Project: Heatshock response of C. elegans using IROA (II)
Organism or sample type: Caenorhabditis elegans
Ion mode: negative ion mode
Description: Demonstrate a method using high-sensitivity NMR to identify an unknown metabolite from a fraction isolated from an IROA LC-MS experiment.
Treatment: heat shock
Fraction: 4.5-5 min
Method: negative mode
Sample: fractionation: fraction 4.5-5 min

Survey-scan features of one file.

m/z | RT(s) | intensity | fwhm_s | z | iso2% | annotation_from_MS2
387.1132 | 74 | 4.3e7 | 5 | 1 | 3 |
341.1078 | 74 | 1.1e7 | 5 | 1 | 3 |
455.1003 | 74 | 7.6e6 | 6 | 1 | 3 |
429.1234 | 74 | 3.3e6 | 5 | 1 | 11 | C15H25O14-
377.0845 | 74 | 2.0e6 | 6 | 1 | 33 |
88.9882 | 74 | 2.0e6 | 53 | 1 | - |
523.0874 | 74 | 1.3e6 | 5 | 1 | - |
404.1032 | 74 | 8.9e5 | 6 | - | - |
517.0704 | 74 | 7.2e5 | 6 | 1 | - |
91.0039 | 75 | 8.7e6 | 12 | - | - |
87.0089 | 75 | 3.0e6 | 6 | 1 | 8 |
154.9957 | 75 | 8.6e5 | 7 | 1 | 8 |
196.0721 | 79 | 2.0e7 | 5 | - | - |
204.0988 | 79 | 1.7e7 | 5 | 1 | 1 |
203.0956 | 79 | 1.1e7 | 5 | - | - |
197.0755 | 79 | 8.4e6 | 5 | 1 | 3 |
202.0923 | 79 | 4.2e6 | 5 | - | - |
264.0593 | 79 | 2.1e6 | 6 | - | - |
272.0861 | 79 | 1.7e6 | 6 | - | - |
271.0828 | 79 | 1.2e6 | 6 | - | - |
265.0625 | 79 | 9.3e5 | 6 | 1 | - |
201.0890 | 79 | 8.8e5 | 5 | - | - |
133.0139 | 80 | 7.3e6 | 5 | - | - |
137.0272 | 80 | 3.1e6 | 5 | - | - |
136.0239 | 80 | 2.3e6 | 5 | - | - |
134.0173 | 80 | 2.3e6 | 5 | - | - |
135.0206 | 80 | 1.1e6 | 5 | - | - |
332.0466 | 80 | 7.1e5 | 6 | - | - |
112.9856 | 81 | 3.6e7 | 8 | 1 | 1 |
248.9595 | 81 | 6.0e6 | 5 | 1 | - |
152.9780 | 81 | 1.7e6 | 39 | - | - |
180.9727 | 82 | 3.1e6 | 40 | 1 | - |
91.0039 | 87 | 8.1e6 | 7 | - | - |
190.9279 | 87 | 3.8e6 | 38 | - | - |
146.9382 | 87 | 2.4e6 | 43 | 1 | 1 |
132.8675 | 88 | 1.2e6 | 63 | - | - |
158.9780 | 88 | 7.3e5 | 43 | - | - |
134.8649 | 91 | 9.5e5 | 18 | - | - |
174.9555 | 94 | 1.2e7 | 43 | 1 | 1 |
242.9425 | 94 | 2.6e6 | 40 | 1 | 2 |
